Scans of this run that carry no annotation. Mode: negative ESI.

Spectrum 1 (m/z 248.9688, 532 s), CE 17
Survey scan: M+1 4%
	(113.0212, 17)
	(113.0551, 8)
	(116.9981, 12)
	(119.0138, 12)
	(125.8714, 24)
	(156.9322, 16)
	(159.0417, 16)
	(162.9955, 61)
	(164.0079, 13)
	(172.8858, 14)
	(175.0415, 11)
	(179.9802, 23)
	(210.0064, 14)
	(212.0347, 14)
	(232.0574, 31)
	(248.9682, 999)

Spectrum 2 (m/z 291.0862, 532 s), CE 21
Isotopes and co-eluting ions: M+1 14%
	(101.0222, 629)
	(109.0663, 192)
	(111.0051, 212)
	(113.0204, 378)
	(113.0583, 297)
	(121.0123, 354)
	(125.0396, 417)
	(128.0317, 199)
	(131.0685, 449)
	(135.9786, 581)
	(136.9886, 999)
	(138.9861, 226)
	(153.0871, 196)
	(171.0414, 241)
	(185.0445, 271)
	(203.0676, 539)
	(248.0674, 268)
	(253.0367, 246)

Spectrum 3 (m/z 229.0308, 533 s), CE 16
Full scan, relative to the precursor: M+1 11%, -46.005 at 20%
	(101.0204, 153)
	(109.0622, 166)
	(111.0040, 484)
	(113.0221, 180)
	(114.9804, 72)
	(115.0363, 97)
	(117.0206, 121)
	(129.9312, 121)
	(136.9860, 999)
	(138.9903, 78)
	(141.0754, 88)
	(143.1132, 89)
	(144.1120, 92)
	(151.0532, 105)
	(154.9839, 101)
	(170.8862, 104)
	(185.0542, 75)
	(212.9911, 100)

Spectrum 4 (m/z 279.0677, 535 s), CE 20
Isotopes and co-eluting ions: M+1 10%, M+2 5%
	(101.0088, 154)
	(101.0219, 999)
	(109.0222, 106)
	(111.0045, 886)
	(112.9855, 186)
	(118.0510, 101)
	(125.0164, 144)
	(136.9863, 494)
	(143.0292, 648)
	(147.0099, 116)
	(151.0384, 94)
	(154.9930, 234)
	(169.0121, 167)
	(199.0919, 84)
	(210.0532, 99)
	(228.9935, 99)
	(238.0468, 95)
	(279.0719, 97)

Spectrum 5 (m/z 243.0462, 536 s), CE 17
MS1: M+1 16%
	(107.0102, 58)
	(111.0677, 48)
	(121.0627, 46)
	(123.0137, 54)
	(123.0798, 79)
	(124.0136, 999)
	(125.0181, 413)
	(126.0184, 62)
	(131.0747, 53)
	(132.9889, 64)
	(151.0000, 55)
	(158.0155, 67)
	(168.0036, 48)
	(168.9798, 63)
	(169.0097, 229)
	(170.0061, 76)
	(201.0513, 71)
	(243.0463, 444)

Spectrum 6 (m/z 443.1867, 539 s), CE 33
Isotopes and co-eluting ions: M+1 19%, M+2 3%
	(101.0212, 999)
	(102.0230, 107)
	(111.0346, 56)
	(113.0201, 692)
	(115.0251, 153)
	(119.0180, 114)
	(119.0323, 272)
	(126.9890, 88)
	(161.0417, 102)
	(162.8359, 90)
	(171.1139, 147)
	(177.0740, 85)
	(189.1245, 107)
	(204.0596, 49)
	(219.1350, 122)
	(237.1408, 65)
	(285.0369, 229)
	(443.1858, 330)

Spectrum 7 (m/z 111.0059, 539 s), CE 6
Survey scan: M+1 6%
	(110.9839, 350)
	(110.9999, 999)
	(111.0130, 564)

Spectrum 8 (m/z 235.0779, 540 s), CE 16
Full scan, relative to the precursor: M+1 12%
	(109.0070, 442)
	(110.0685, 344)
	(119.0296, 570)
	(129.0160, 576)
	(143.0299, 566)
	(146.0438, 221)
	(147.0077, 276)
	(148.0394, 319)
	(151.0557, 234)
	(159.0282, 297)
	(164.0376, 304)
	(167.0441, 420)
	(192.0167, 230)
	(193.0604, 297)
	(216.9037, 406)
	(217.8181, 331)
	(218.8988, 318)
	(235.0790, 999)

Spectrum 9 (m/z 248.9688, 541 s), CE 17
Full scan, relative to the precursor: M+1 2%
	(101.0200, 87)
	(108.9859, 28)
	(121.0126, 32)
	(121.0279, 17)
	(124.0731, 35)
	(141.0725, 40)
	(161.0198, 27)
	(162.0084, 23)
	(168.0623, 13)
	(175.0074, 45)
	(175.0304, 14)
	(176.9580, 20)
	(182.9822, 31)
	(190.0533, 29)
	(190.0846, 25)
	(231.0560, 10)
	(248.9672, 999)

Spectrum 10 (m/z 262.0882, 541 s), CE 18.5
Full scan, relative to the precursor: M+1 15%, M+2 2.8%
	(101.0222, 32)
	(102.0529, 86)
	(111.0060, 560)
	(119.0138, 21)
	(128.0327, 999)
	(129.0128, 30)
	(129.0319, 34)
	(130.0370, 24)
	(157.1196, 25)
	(170.0428, 33)
	(186.9931, 25)
	(188.0525, 47)
	(250.0457, 24)

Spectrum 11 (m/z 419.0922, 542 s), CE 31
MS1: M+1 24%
	(101.0207, 130)
	(105.0276, 44)
	(111.9837, 53)
	(113.0212, 38)
	(115.0396, 52)
	(119.0139, 37)
	(120.0157, 42)
	(129.0488, 40)
	(135.0412, 51)
	(137.0219, 999)
	(138.0246, 149)
	(148.9872, 40)
	(154.0362, 35)
	(162.0587, 38)
	(165.0516, 32)
	(230.0520, 32)
	(281.0598, 54)
	(282.0659, 76)

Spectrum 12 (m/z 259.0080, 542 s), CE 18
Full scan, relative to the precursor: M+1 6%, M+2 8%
	(102.0498, 29)
	(113.0507, 29)
	(119.0142, 29)
	(125.0163, 55)
	(126.0539, 39)
	(128.0066, 47)
	(128.0325, 999)
	(168.8559, 63)
	(188.0424, 31)
	(199.0929, 55)
	(203.8262, 143)
	(204.8248, 33)
	(205.8087, 33)
	(205.8238, 83)
	(221.8361, 191)
	(222.8375, 36)
	(223.8339, 119)
	(259.0089, 298)

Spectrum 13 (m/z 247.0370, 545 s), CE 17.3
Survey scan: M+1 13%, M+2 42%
	(101.0200, 563)
	(109.0259, 534)
	(111.0016, 197)
	(115.0372, 568)
	(130.0428, 299)
	(131.0666, 337)
	(150.9789, 195)
	(162.0188, 571)
	(162.0675, 431)
	(174.0438, 939)
	(175.0411, 759)
	(175.0580, 759)
	(179.0145, 327)
	(192.9579, 336)
	(201.0103, 999)
	(204.0341, 191)
	(210.9710, 413)
	(212.9504, 443)

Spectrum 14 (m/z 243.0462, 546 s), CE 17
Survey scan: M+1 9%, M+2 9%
	(107.0094, 57)
	(109.0266, 135)
	(109.9841, 68)
	(123.0051, 227)
	(124.0132, 999)
	(125.0189, 466)
	(126.0239, 54)
	(129.0990, 57)
	(137.0106, 82)
	(144.0428, 113)
	(150.9830, 62)
	(151.0013, 160)
	(168.0047, 264)
	(169.0101, 782)
	(169.0498, 66)
	(181.0656, 79)
	(182.0323, 56)
	(243.0486, 683)

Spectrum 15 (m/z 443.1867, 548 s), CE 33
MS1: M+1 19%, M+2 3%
	(101.0212, 999)
	(111.0054, 51)
	(113.0213, 506)
	(119.0308, 225)
	(123.0592, 49)
	(124.0536, 60)
	(189.1196, 47)
	(207.0549, 64)
	(219.1314, 85)
	(237.1181, 55)
	(284.0248, 118)
	(285.0327, 219)
	(291.1296, 50)
	(294.9977, 41)
	(297.8514, 51)
	(378.9636, 84)
	(397.2010, 54)
	(399.2859, 67)

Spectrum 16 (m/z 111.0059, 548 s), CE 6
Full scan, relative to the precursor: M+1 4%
	(111.0054, 999)
	(111.0189, 908)
	(111.0434, 412)

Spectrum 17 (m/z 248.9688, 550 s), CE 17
	(101.0203, 160)
	(102.0238, 29)
	(102.0509, 39)
	(128.0700, 66)
	(130.0504, 24)
	(135.9767, 33)
	(148.0196, 22)
	(148.0415, 82)
	(162.0189, 24)
	(175.0353, 45)
	(188.0521, 32)
	(188.0711, 62)
	(190.0492, 116)
	(191.0426, 33)
	(214.0167, 26)
	(216.8890, 21)
	(220.0645, 31)
	(248.9683, 999)

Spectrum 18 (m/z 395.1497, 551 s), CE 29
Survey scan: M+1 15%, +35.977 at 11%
	(101.0216, 999)
	(102.0228, 86)
	(107.0325, 141)
	(109.0371, 110)
	(111.0058, 106)
	(113.0200, 182)
	(114.0224, 153)
	(119.0077, 109)
	(133.0455, 130)
	(143.0340, 106)
	(153.0161, 104)
	(159.0241, 150)
	(161.0381, 322)
	(175.0402, 214)
	(223.0656, 121)
	(251.1119, 149)
	(288.9826, 94)
	(356.9776, 91)

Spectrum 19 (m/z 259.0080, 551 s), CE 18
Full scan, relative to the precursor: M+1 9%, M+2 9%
	(100.9966, 124)
	(102.0546, 95)
	(128.0330, 671)
	(145.0825, 83)
	(150.0175, 101)
	(153.0823, 78)
	(158.0770, 86)
	(186.8692, 99)
	(202.8329, 96)
	(203.8273, 489)
	(205.8239, 324)
	(221.8389, 284)
	(222.8376, 175)
	(223.8370, 291)
	(224.8364, 100)
	(232.0151, 82)
	(242.9869, 81)
	(259.0073, 999)

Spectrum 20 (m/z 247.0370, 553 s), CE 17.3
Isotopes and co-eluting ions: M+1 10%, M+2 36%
	(100.0357, 245)
	(101.0208, 716)
	(111.0054, 999)
	(113.0586, 339)
	(114.0073, 428)
	(116.0321, 160)
	(124.0730, 287)
	(126.0512, 247)
	(129.0521, 371)
	(132.0049, 256)
	(148.0393, 207)
	(175.0582, 223)
	(177.9865, 252)
	(188.0329, 174)
	(188.0713, 642)
	(190.0447, 920)
	(200.0115, 156)
	(217.9852, 164)

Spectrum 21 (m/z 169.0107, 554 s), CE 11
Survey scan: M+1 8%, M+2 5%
	(100.0359, 158)
	(107.0106, 152)
	(109.0627, 40)
	(111.0053, 106)
	(121.9375, 110)
	(124.0118, 146)
	(125.0196, 999)
	(126.0207, 267)
	(128.0569, 190)
	(132.8608, 127)
	(134.8620, 622)
	(142.9842, 86)
	(145.0513, 70)
	(169.0080, 306)

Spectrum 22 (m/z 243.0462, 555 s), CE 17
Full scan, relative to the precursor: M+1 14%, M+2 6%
	(107.0114, 98)
	(110.0586, 52)
	(123.0053, 61)
	(124.0133, 999)
	(124.0933, 59)
	(125.0209, 522)
	(126.0213, 63)
	(128.0336, 62)
	(145.0524, 49)
	(151.0012, 124)
	(159.0197, 94)
	(168.0036, 179)
	(169.0121, 330)
	(170.0059, 52)
	(201.0505, 65)
	(210.9712, 49)
	(237.0221, 62)
	(243.0470, 507)

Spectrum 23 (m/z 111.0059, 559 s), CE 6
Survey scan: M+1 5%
	(111.0043, 999)
	(111.3614, 65)

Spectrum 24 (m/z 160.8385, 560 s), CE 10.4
	(116.8973, 73)
	(118.0282, 222)
	(133.0136, 80)
	(135.0177, 99)
	(145.8777, 79)
	(160.8381, 999)

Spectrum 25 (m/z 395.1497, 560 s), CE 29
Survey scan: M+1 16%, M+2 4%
	(101.0211, 999)
	(111.0163, 126)
	(112.9591, 210)
	(113.0215, 509)
	(129.0120, 136)
	(143.0175, 139)
	(144.0342, 142)
	(153.1216, 98)
	(161.0429, 180)
	(169.0255, 136)
	(175.0368, 235)
	(204.0518, 177)
	(219.0460, 130)
	(222.1924, 101)
	(233.0451, 117)
	(251.1051, 238)
	(322.0736, 154)
	(338.9723, 115)

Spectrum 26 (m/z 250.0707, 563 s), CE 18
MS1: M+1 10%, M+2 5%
	(100.0353, 306)
	(101.0198, 478)
	(120.9746, 809)
	(126.0527, 999)
	(128.0700, 237)
	(144.0185, 406)
	(148.0424, 643)
	(163.0620, 373)
	(172.0545, 354)
	(177.0632, 310)
	(182.9587, 239)
	(188.0749, 834)
	(189.0712, 671)
	(190.0292, 323)
	(190.0512, 615)
	(217.8489, 267)
	(235.0000, 322)
	(250.0680, 331)

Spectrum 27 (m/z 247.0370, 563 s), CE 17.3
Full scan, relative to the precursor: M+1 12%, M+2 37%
	(101.0207, 747)
	(102.0515, 293)
	(111.0067, 776)
	(111.0397, 774)
	(127.0246, 649)
	(129.0558, 734)
	(132.0073, 400)
	(136.9114, 406)
	(148.0367, 352)
	(173.0139, 354)
	(175.0302, 452)
	(184.8755, 501)
	(188.0722, 999)
	(190.0412, 675)
	(191.0345, 345)
	(206.0340, 358)
	(214.0538, 324)
	(219.0584, 396)

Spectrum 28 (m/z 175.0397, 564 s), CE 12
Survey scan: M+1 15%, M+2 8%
	(101.0020, 106)
	(102.0035, 68)
	(106.0165, 35)
	(119.0138, 295)
	(121.0242, 75)
	(130.9622, 42)
	(132.0517, 82)
	(132.9937, 118)
	(133.0254, 35)
	(136.9288, 64)
	(138.9321, 110)
	(145.0237, 123)
	(147.0135, 70)
	(154.9361, 48)
	(156.9355, 97)
	(159.8900, 72)
	(160.0001, 43)
	(175.0394, 999)

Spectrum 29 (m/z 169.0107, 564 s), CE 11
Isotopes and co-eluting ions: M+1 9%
	(109.0276, 26)
	(115.0240, 59)
	(123.0026, 71)
	(124.0148, 280)
	(125.0215, 999)
	(126.0235, 159)
	(127.0248, 78)
	(128.0717, 22)
	(129.0151, 87)
	(132.8629, 183)
	(134.8616, 235)
	(136.8598, 114)
	(151.0013, 130)
	(155.0317, 39)
	(169.0109, 582)

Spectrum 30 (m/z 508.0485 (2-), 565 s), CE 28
	(136.9904, 141)
	(151.0286, 83)
	(165.0527, 95)
	(204.0397, 88)
	(350.6966, 89)
	(371.1350, 95)
	(392.0689, 75)
	(407.0864, 80)
	(420.0702, 577)
	(420.5689, 184)
	(421.0409, 74)
	(421.0711, 101)
	(811.1308, 85)
	(812.1500, 105)
	(839.1465, 77)
	(840.1376, 999)
	(841.1409, 538)
	(842.1439, 295)

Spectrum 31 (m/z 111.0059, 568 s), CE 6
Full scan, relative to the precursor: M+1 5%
	(110.9919, 999)
	(111.0025, 809)

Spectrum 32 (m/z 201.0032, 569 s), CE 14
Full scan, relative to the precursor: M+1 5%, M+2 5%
	(101.0215, 97)
	(109.0282, 46)
	(119.0247, 87)
	(123.0783, 107)
	(130.0265, 58)
	(131.0318, 43)
	(132.0031, 102)
	(134.0071, 50)
	(141.0503, 59)
	(143.0248, 43)
	(144.0404, 60)
	(156.0868, 79)
	(157.0845, 110)
	(164.8298, 204)
	(166.8277, 45)
	(185.0206, 69)
	(187.0267, 45)
	(201.0042, 999)

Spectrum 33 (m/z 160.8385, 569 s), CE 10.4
	(118.0273, 844)
	(118.9227, 229)
	(119.0141, 124)
	(119.0354, 999)
	(127.8598, 543)
	(135.0288, 722)
	(145.0440, 481)

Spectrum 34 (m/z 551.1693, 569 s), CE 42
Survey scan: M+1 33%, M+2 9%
	(111.0065, 130)
	(129.0158, 327)
	(141.0631, 195)
	(150.0103, 145)
	(150.0285, 327)
	(151.0344, 213)
	(162.0283, 999)
	(163.0372, 103)
	(165.0520, 764)
	(177.0494, 817)
	(178.0557, 139)
	(180.0419, 205)
	(180.0620, 320)
	(181.0470, 111)
	(233.0557, 104)
	(247.1044, 91)
	(252.0985, 142)
	(433.1659, 94)

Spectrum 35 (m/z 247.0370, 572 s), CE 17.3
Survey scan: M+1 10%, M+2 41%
	(100.0250, 734)
	(101.0209, 560)
	(108.0175, 532)
	(111.0420, 718)
	(115.0400, 793)
	(116.9865, 519)
	(130.0784, 999)
	(154.0445, 819)
	(154.9446, 588)
	(154.9821, 510)
	(155.9777, 535)
	(159.0061, 734)
	(160.8203, 633)
	(175.0304, 803)
	(185.0747, 475)
	(190.0502, 996)
	(201.1108, 608)
	(229.9354, 578)

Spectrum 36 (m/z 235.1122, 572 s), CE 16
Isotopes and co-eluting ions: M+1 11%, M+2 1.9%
	(101.0204, 543)
	(105.0386, 303)
	(111.0419, 999)
	(112.0427, 348)
	(113.0192, 567)
	(114.0231, 595)
	(130.0424, 301)
	(131.0291, 545)
	(133.0134, 343)
	(163.0490, 297)
	(164.0690, 244)
	(177.0865, 244)
	(192.9721, 239)
	(196.8524, 358)
	(198.8928, 317)
	(200.8936, 366)
	(219.0076, 294)
	(235.1123, 595)

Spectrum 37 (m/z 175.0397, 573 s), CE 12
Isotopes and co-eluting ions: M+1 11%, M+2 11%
	(101.0047, 122)
	(101.0200, 60)
	(101.9530, 45)
	(102.9682, 59)
	(119.0139, 207)
	(120.0124, 51)
	(132.0510, 116)
	(133.0175, 46)
	(133.0294, 51)
	(134.9726, 115)
	(136.9331, 75)
	(138.9275, 108)
	(156.9102, 70)
	(156.9406, 91)
	(157.0307, 85)
	(157.9369, 45)
	(159.8879, 51)
	(175.0386, 999)

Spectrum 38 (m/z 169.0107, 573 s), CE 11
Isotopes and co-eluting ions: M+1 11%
	(111.0050, 138)
	(124.0149, 171)
	(125.0210, 999)
	(126.0238, 111)
	(127.0273, 70)
	(129.0166, 47)
	(132.8636, 61)
	(134.8640, 81)
	(136.8598, 80)
	(138.9664, 189)
	(143.0465, 24)
	(145.0232, 46)
	(153.1103, 38)
	(155.9824, 113)
	(169.0118, 48)

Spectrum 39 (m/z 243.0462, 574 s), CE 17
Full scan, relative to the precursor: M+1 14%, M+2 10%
	(122.9861, 77)
	(123.0046, 109)
	(124.0142, 999)
	(125.0193, 395)
	(126.0121, 69)
	(128.0331, 62)
	(132.0630, 720)
	(146.0326, 59)
	(150.9958, 67)
	(168.0014, 143)
	(168.0950, 69)
	(169.0103, 527)
	(170.0451, 65)
	(173.0425, 57)
	(199.0675, 130)
	(200.0703, 62)
	(217.0122, 57)
	(243.0469, 413)

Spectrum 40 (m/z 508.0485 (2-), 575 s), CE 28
	(146.0143, 91)
	(167.0302, 75)
	(238.0466, 75)
	(328.0831, 74)
	(370.9743, 84)
	(406.0579, 142)
	(419.5647, 129)
	(420.0661, 314)
	(421.0620, 115)
	(486.0795, 91)
	(811.1364, 93)
	(812.1397, 143)
	(839.1354, 113)
	(840.0609, 115)
	(840.1395, 999)
	(841.0335, 77)
	(841.1434, 729)
	(842.1301, 127)

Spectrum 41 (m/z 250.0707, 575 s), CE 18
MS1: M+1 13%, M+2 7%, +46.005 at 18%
	(101.0202, 999)
	(119.8815, 362)
	(127.0319, 691)
	(132.9940, 607)
	(135.0414, 278)
	(135.0612, 342)
	(139.9896, 476)
	(148.0032, 475)
	(148.0374, 516)
	(149.0145, 460)
	(161.0592, 508)
	(166.0585, 742)
	(175.0267, 434)
	(189.0764, 262)
	(190.0482, 738)
	(198.9489, 593)
	(199.8339, 325)
	(217.8233, 602)

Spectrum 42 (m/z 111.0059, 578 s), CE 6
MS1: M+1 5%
	(111.0053, 999)

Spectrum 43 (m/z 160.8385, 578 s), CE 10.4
	(108.0428, 171)
	(117.0422, 82)
	(118.0264, 418)
	(119.0024, 175)
	(119.0292, 257)
	(120.0338, 35)
	(133.0134, 83)
	(133.0254, 21)
	(142.9882, 106)
	(143.0215, 180)
	(143.8639, 79)
	(144.8770, 109)
	(160.8381, 999)

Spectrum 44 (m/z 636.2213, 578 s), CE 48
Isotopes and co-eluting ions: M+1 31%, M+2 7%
	(121.0277, 66)
	(123.0441, 68)
	(128.0327, 92)
	(133.0217, 66)
	(134.0338, 303)
	(149.0209, 142)
	(149.0567, 630)
	(150.0272, 241)
	(150.0602, 85)
	(151.0362, 97)
	(165.0522, 999)
	(166.0552, 71)
	(175.0351, 157)
	(195.0617, 82)
	(218.0783, 52)
	(260.0866, 59)
	(278.0969, 90)
	(426.1491, 77)

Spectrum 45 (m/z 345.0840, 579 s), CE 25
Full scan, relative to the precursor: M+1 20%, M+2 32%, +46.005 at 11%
	(101.0218, 330)
	(107.0339, 246)
	(115.0478, 224)
	(118.0131, 149)
	(119.0140, 999)
	(123.0058, 467)
	(134.0355, 157)
	(146.0146, 192)
	(167.0303, 152)
	(169.0077, 249)
	(186.1338, 172)
	(193.0084, 229)
	(202.0603, 167)
	(225.0411, 176)
	(235.1281, 180)
	(245.0881, 306)
	(253.0323, 264)
	(273.0725, 175)

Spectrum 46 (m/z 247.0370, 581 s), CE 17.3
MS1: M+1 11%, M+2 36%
	(101.0200, 147)
	(109.0290, 163)
	(111.0017, 555)
	(111.0419, 363)
	(113.0559, 339)
	(119.0108, 149)
	(125.0134, 295)
	(125.0640, 156)
	(126.0160, 473)
	(135.9812, 147)
	(156.0085, 245)
	(156.0282, 328)
	(158.0156, 397)
	(159.0280, 999)
	(173.0048, 281)
	(214.1331, 408)
	(218.0907, 140)
	(232.0622, 410)

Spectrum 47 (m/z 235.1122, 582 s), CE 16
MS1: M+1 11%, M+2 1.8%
	(101.0081, 348)
	(101.0200, 309)
	(111.0388, 999)
	(119.0112, 228)
	(129.0766, 421)
	(131.0250, 204)
	(132.0195, 353)
	(143.0300, 201)
	(145.0357, 245)
	(147.0051, 706)
	(147.9218, 305)
	(154.9925, 251)
	(160.9708, 327)
	(162.0595, 215)
	(178.9912, 370)
	(216.9096, 294)
	(218.8990, 373)
	(235.1130, 602)

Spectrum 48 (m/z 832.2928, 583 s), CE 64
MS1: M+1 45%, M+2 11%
	(102.0521, 37)
	(134.0343, 263)
	(136.0103, 54)
	(137.0148, 41)
	(148.0502, 42)
	(149.0568, 999)
	(150.0296, 129)
	(150.0600, 114)
	(151.0351, 233)
	(165.0504, 212)
	(175.0364, 201)
	(179.0285, 47)
	(182.0418, 52)
	(260.0840, 39)
	(278.0618, 77)
	(278.0995, 109)
	(426.1493, 70)
	(433.4915, 39)

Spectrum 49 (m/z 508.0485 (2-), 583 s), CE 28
	(118.0271, 89)
	(119.0139, 94)
	(123.0436, 69)
	(294.0385, 77)
	(355.0202, 76)
	(355.0692, 68)
	(413.0807, 66)
	(420.0676, 353)
	(420.5688, 432)
	(423.5943, 83)
	(811.1357, 111)
	(812.1356, 79)
	(840.0322, 102)
	(840.0673, 139)
	(840.1405, 999)
	(841.0483, 67)
	(841.1406, 612)
	(842.1482, 195)

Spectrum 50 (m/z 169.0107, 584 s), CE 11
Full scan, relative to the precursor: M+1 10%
	(100.0376, 36)
	(107.0068, 141)
	(108.0173, 58)
	(108.1369, 54)
	(110.9943, 34)
	(112.0128, 64)
	(123.0055, 31)
	(124.0110, 173)
	(125.0206, 999)
	(126.0253, 276)
	(127.0042, 75)
	(129.1018, 38)
	(132.8482, 57)
	(134.8627, 245)
	(136.8598, 39)
	(136.9328, 88)
	(153.0134, 97)
	(169.0123, 433)

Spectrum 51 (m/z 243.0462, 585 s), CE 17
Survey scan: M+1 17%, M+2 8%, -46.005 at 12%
	(101.0667, 49)
	(114.0536, 54)
	(123.0051, 145)
	(124.0124, 631)
	(124.9939, 48)
	(125.0186, 211)
	(131.0295, 56)
	(132.0631, 999)
	(133.0653, 78)
	(138.0885, 48)
	(149.0560, 64)
	(151.0000, 122)
	(168.0031, 145)
	(168.0957, 65)
	(169.0098, 497)
	(171.0046, 52)
	(212.0292, 66)
	(243.0439, 374)

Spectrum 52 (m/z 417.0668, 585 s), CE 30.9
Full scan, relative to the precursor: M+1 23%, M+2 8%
	(107.0337, 190)
	(115.0478, 65)
	(120.0148, 64)
	(130.0720, 64)
	(146.0779, 76)
	(149.0950, 65)
	(162.8362, 71)
	(169.1331, 75)
	(175.0400, 52)
	(179.0810, 61)
	(193.0954, 60)
	(209.0356, 70)
	(300.0835, 88)
	(301.0930, 51)
	(329.0327, 54)
	(329.0883, 999)
	(330.0881, 347)
	(348.9834, 55)

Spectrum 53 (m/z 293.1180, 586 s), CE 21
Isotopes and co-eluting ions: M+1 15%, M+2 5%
	(101.0226, 276)
	(111.0066, 95)
	(113.0220, 376)
	(113.0586, 132)
	(117.0079, 80)
	(117.0280, 75)
	(119.0139, 163)
	(119.0313, 185)
	(120.9745, 139)
	(131.0679, 999)
	(132.0677, 146)
	(136.9832, 79)
	(138.9823, 101)
	(147.0262, 183)
	(153.0624, 88)
	(173.0049, 94)
	(221.1509, 126)
	(293.1199, 382)

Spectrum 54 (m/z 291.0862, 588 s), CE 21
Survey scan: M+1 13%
	(101.0204, 560)
	(115.0733, 214)
	(117.0321, 124)
	(117.9710, 202)
	(119.0130, 183)
	(119.0359, 259)
	(125.0418, 144)
	(131.0671, 886)
	(135.9813, 144)
	(136.9866, 999)
	(137.9823, 121)
	(138.9748, 244)
	(145.0265, 123)
	(151.0689, 215)
	(173.0784, 169)
	(203.0674, 291)
	(246.0917, 145)
	(291.0828, 198)

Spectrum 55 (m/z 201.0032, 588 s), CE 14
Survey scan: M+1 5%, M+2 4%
	(102.9681, 125)
	(113.9971, 120)
	(115.0513, 79)
	(121.0479, 232)
	(129.0168, 122)
	(130.0338, 46)
	(139.0056, 27)
	(141.0506, 47)
	(147.8884, 53)
	(157.0365, 96)
	(164.0153, 17)
	(164.8324, 196)
	(165.8364, 86)
	(167.0314, 18)
	(174.0273, 35)
	(175.0481, 45)
	(201.0044, 999)

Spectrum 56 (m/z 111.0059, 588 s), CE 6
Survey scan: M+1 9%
	(111.0066, 999)

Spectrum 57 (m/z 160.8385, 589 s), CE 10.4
	(108.0428, 83)
	(118.0275, 999)
	(119.0100, 302)
	(133.0293, 528)
	(144.0310, 356)
	(145.0039, 223)
	(145.0699, 68)

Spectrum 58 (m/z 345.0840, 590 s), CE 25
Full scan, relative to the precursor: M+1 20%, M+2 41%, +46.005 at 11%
	(103.9175, 181)
	(119.0135, 989)
	(121.0165, 187)
	(125.0190, 222)
	(145.0483, 254)
	(145.0790, 199)
	(157.0447, 165)
	(187.1044, 345)
	(191.0257, 160)
	(199.0323, 220)
	(212.9754, 211)
	(229.0392, 348)
	(245.0658, 177)
	(245.0907, 462)
	(253.0300, 334)
	(289.0131, 249)
	(291.0939, 207)
	(345.0807, 999)

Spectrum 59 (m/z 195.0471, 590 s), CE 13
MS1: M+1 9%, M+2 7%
	(101.0234, 26)
	(110.0557, 29)
	(113.9370, 29)
	(119.0149, 55)
	(120.0188, 20)
	(121.0267, 51)
	(129.0151, 98)
	(134.9649, 29)
	(138.0026, 24)
	(150.9831, 31)
	(158.8390, 25)
	(159.8831, 30)
	(160.8391, 999)
	(161.8372, 43)
	(162.8351, 530)
	(164.8279, 22)
	(195.0469, 40)

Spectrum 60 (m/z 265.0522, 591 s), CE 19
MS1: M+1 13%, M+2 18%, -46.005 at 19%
	(101.0218, 40)
	(104.0331, 27)
	(110.9792, 21)
	(111.0053, 999)
	(112.0087, 131)
	(114.9814, 41)
	(115.0205, 37)
	(119.0141, 37)
	(134.0325, 20)
	(135.0290, 25)
	(137.0323, 34)
	(232.0576, 20)

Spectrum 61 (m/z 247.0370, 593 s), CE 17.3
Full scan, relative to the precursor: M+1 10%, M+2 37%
	(100.0387, 999)
	(100.0588, 294)
	(102.0523, 221)
	(105.0321, 281)
	(112.0792, 108)
	(113.0248, 725)
	(114.8375, 82)
	(123.0396, 466)
	(129.0572, 748)
	(138.0884, 255)
	(155.9041, 177)
	(176.0407, 195)
	(188.0619, 624)
	(192.9579, 172)
	(207.0987, 251)
	(210.9662, 311)
	(228.9754, 185)
	(237.0382, 381)

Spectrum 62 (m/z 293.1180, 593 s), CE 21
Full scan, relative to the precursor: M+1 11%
	(101.0222, 273)
	(113.0215, 239)
	(113.0403, 73)
	(115.0704, 134)
	(119.0144, 224)
	(119.0324, 155)
	(120.9640, 83)
	(127.0737, 102)
	(131.0693, 999)
	(132.0718, 122)
	(135.0287, 82)
	(145.0248, 83)
	(156.0701, 72)
	(173.0781, 73)
	(180.9860, 71)
	(216.0659, 77)
	(274.8306, 83)
	(293.1205, 243)

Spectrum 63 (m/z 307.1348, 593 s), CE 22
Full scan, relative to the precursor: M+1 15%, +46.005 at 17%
	(101.0199, 182)
	(105.0167, 51)
	(111.0061, 223)
	(113.0031, 70)
	(113.0208, 93)
	(115.0027, 48)
	(119.0295, 156)
	(132.9853, 42)
	(143.0300, 58)
	(143.1018, 72)
	(145.0838, 999)
	(146.0589, 43)
	(146.0857, 184)
	(160.0081, 62)
	(183.0106, 45)
	(204.9759, 65)
	(278.9626, 45)
	(307.1327, 173)

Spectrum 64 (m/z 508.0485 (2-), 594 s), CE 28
	(111.0059, 103)
	(136.9881, 94)
	(291.0874, 77)
	(420.0414, 131)
	(420.0710, 279)
	(420.5685, 240)
	(421.0773, 159)
	(442.0722, 83)
	(783.1420, 79)
	(811.1331, 124)
	(812.1345, 120)
	(839.1172, 107)
	(839.1375, 95)
	(840.0740, 211)
	(840.1383, 999)
	(841.1437, 672)
	(842.1478, 254)
	(843.1451, 87)

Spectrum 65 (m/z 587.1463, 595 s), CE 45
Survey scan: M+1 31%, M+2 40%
	(121.0260, 40)
	(134.0338, 350)
	(135.0381, 47)
	(149.0224, 72)
	(149.0571, 287)
	(150.0281, 248)
	(165.0519, 653)
	(166.0556, 89)
	(175.0268, 30)
	(178.0236, 416)
	(179.0248, 32)
	(180.0397, 55)
	(193.0464, 999)
	(194.0493, 133)
	(195.0610, 174)
	(254.0925, 34)
	(282.0841, 36)
	(341.0982, 53)

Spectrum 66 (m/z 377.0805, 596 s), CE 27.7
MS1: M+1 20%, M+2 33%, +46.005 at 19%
	(101.0225, 724)
	(111.0054, 542)
	(113.0221, 999)
	(119.0101, 745)
	(128.0329, 514)
	(130.0463, 398)
	(136.9789, 344)
	(142.0473, 358)
	(150.9678, 507)
	(155.0996, 316)
	(161.0279, 323)
	(175.0403, 401)
	(190.0872, 319)
	(214.9893, 320)
	(251.0742, 318)
	(288.9780, 331)
	(318.8821, 405)
	(341.0992, 377)

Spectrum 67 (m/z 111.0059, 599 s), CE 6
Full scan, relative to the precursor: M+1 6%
	(111.0058, 999)

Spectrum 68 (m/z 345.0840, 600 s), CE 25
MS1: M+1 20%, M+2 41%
	(113.0214, 214)
	(116.9300, 176)
	(119.0136, 587)
	(119.0456, 119)
	(169.0478, 112)
	(181.0612, 112)
	(181.9842, 128)
	(184.0289, 130)
	(195.0587, 135)
	(211.0623, 233)
	(212.0611, 126)
	(225.0361, 155)
	(231.0614, 131)
	(253.0309, 255)
	(257.0494, 120)
	(261.0268, 114)
	(285.0724, 146)
	(345.0812, 999)

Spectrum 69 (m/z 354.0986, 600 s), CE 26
	(101.0412, 293)
	(103.0009, 895)
	(112.0375, 999)
	(120.0336, 329)
	(123.0390, 448)
	(128.0298, 711)
	(130.0434, 398)
	(138.0514, 389)
	(141.9326, 340)
	(159.0753, 341)
	(177.0536, 651)
	(219.0630, 303)
	(222.1201, 441)
	(255.0451, 331)
	(267.0770, 338)
	(269.0697, 318)
	(309.3110, 289)
	(312.9596, 376)

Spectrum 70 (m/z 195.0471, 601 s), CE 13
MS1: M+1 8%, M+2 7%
	(100.9960, 26)
	(121.0276, 24)
	(122.0346, 33)
	(129.0110, 49)
	(134.9726, 65)
	(160.8377, 999)
	(162.8343, 384)
	(163.8325, 22)
	(176.9951, 22)
	(178.0236, 23)
	(195.0452, 40)

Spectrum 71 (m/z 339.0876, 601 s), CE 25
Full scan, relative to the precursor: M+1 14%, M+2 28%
	(101.0208, 216)
	(107.0453, 151)
	(108.0202, 154)
	(111.0061, 999)
	(115.0339, 103)
	(116.0322, 89)
	(117.0316, 118)
	(121.0138, 92)
	(121.0252, 174)
	(134.0294, 158)
	(135.0413, 184)
	(149.0563, 158)
	(151.0580, 212)
	(169.0101, 92)
	(173.0252, 93)
	(175.0443, 92)
	(218.0496, 85)
	(229.0311, 204)

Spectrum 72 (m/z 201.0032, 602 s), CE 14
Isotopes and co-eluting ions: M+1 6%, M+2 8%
	(101.0024, 116)
	(110.0390, 158)
	(111.0603, 125)
	(113.0398, 115)
	(119.0113, 216)
	(124.0344, 126)
	(124.0811, 96)
	(131.0355, 128)
	(132.0107, 164)
	(141.0454, 137)
	(147.0247, 109)
	(163.8368, 208)
	(164.8308, 517)
	(166.8242, 142)
	(167.8636, 96)
	(174.0430, 119)
	(185.0416, 141)
	(201.0033, 999)

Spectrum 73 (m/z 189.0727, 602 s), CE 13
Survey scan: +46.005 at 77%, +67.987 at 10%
	(100.0503, 112)
	(101.0191, 211)
	(103.0180, 165)
	(103.0317, 133)
	(109.0319, 128)
	(109.0520, 191)
	(109.0637, 999)
	(110.0667, 398)
	(113.0189, 207)
	(145.0273, 123)
	(145.0494, 158)
	(146.0198, 348)
	(146.0358, 288)
	(147.0008, 107)
	(155.9131, 124)
	(163.0198, 225)
	(175.0396, 121)
	(189.0702, 798)

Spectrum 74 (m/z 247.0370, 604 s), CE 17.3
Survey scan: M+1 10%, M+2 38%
	(102.9908, 656)
	(112.0459, 263)
	(114.0525, 999)
	(133.0415, 263)
	(134.0394, 161)
	(172.0078, 252)
	(178.0515, 131)
	(193.9564, 385)
	(210.9702, 311)
	(212.9788, 275)
	(220.0339, 759)
	(222.9778, 924)
	(228.8600, 202)

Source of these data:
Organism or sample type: Homo sapiens
Mass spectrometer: Agilent 6550 QTOF
Preparation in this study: Chloroform-methanol (2:1) extraction split into aqueous and organic fractions, reconstituted in methanol-water with reserpine internal standard; HILIC and RPLC on Agilent 6550 Q-TOF, positive and negative ionization.
Material: follicular fluid
Method: HILIC negative mode
Clinical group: unexplained infertility
Sample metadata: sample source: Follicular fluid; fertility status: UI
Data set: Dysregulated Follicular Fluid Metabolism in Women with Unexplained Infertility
